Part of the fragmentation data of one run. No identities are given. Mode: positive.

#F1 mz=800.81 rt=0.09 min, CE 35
x=297.90 y=100

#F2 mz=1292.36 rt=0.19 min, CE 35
x=815.40 y=100

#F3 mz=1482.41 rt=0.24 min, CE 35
x=1211.97 y=100

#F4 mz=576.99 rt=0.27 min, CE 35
x=380.18 y=100

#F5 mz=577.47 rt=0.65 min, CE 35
x=178.16 y=100

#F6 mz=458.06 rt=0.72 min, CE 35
x=121.95 y=100

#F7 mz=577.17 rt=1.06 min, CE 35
x=241.58 y=100

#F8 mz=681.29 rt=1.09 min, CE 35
x=467.65 y=100

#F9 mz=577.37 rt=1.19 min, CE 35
x=548.52 y=100

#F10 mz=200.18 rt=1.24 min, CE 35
x=192.00 y=100

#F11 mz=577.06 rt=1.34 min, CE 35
x=554.42 y=100

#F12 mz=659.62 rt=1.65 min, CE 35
x=428.59 y=100

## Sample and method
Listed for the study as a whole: Medicago truncatula, blank sample
Acquired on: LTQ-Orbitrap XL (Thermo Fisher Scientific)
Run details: treatment: 13C-labeled; tissue: shoot; organism: Medicago truncatula; cultivar: Jemalong A17
Project: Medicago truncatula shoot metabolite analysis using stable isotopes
